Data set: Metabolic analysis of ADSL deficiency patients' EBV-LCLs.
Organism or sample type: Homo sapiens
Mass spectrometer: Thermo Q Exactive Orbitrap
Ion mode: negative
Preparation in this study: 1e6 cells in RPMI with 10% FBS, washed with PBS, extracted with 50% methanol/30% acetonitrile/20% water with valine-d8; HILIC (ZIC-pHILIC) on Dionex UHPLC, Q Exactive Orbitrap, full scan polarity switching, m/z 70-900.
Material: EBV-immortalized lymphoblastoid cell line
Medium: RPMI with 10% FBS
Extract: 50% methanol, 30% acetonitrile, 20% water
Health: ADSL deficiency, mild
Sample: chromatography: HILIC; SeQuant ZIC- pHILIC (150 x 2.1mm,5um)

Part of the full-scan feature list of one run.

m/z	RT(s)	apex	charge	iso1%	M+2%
152.872	403	3.4e5	-	-	-
275.099	403	2.8e5	-	-	-
96.960	403	1.9e5	-	-	-
328.757	403	1.7e5	-	-	-
96.973	403	1.6e5	-	-	-
272.795	403	1.3e5	-	-	-
386.716	403	1.2e5	-	-	-
444.674	403	1.1e5	-	-	-
205.075	403	9.8e4	-	-	-
316.981	403	7.3e4	-	-	-
446.671	403	6.7e4	-	-	-
382.722	403	5.2e4	-	-	-
208.098	403	4.8e4	-	-	-
329.153	404	1.4e5	-	-	-
85.004	404	1.4e5	-	-	-
99.926	404	1.2e5	-	-	-
281.091	404	9.5e4	-	-	-
388.713	404	9.3e4	-	-	-
418.184	404	7.6e4	-	-	-
185.022	404	6.6e4	-	-	-
108.902	404	6.4e4	-	-	-
331.150	404	6.1e4	-	-	-
500.636	404	5.6e4	-	-	-
306.077	404	5.2e4	-	-	-
128.035	406	5.4e5	-	-	-
150.887	406	3.1e5	-	-	-
326.760	406	1.7e5	-	-	-
208.845	406	1.3e5	-	-	-
132.030	406	1.1e5	-	-	-
146.046	406	1.1e5	-	-	-
274.105	406	1.0e5	-	-	-
234.922	406	6.1e4	-	-	-
364.890	407	2.7e5	1	19	40
212.929	407	2.6e5	-	-	-
210.842	407	2.1e5	-	-	-
289.909	407	1.1e5	-	-	-
312.909	407	1.0e5	-	-	-
306.013	407	9.8e4	-	-	-
442.677	407	9.4e4	-	-	-
154.881	407	9.1e4	-	-	-
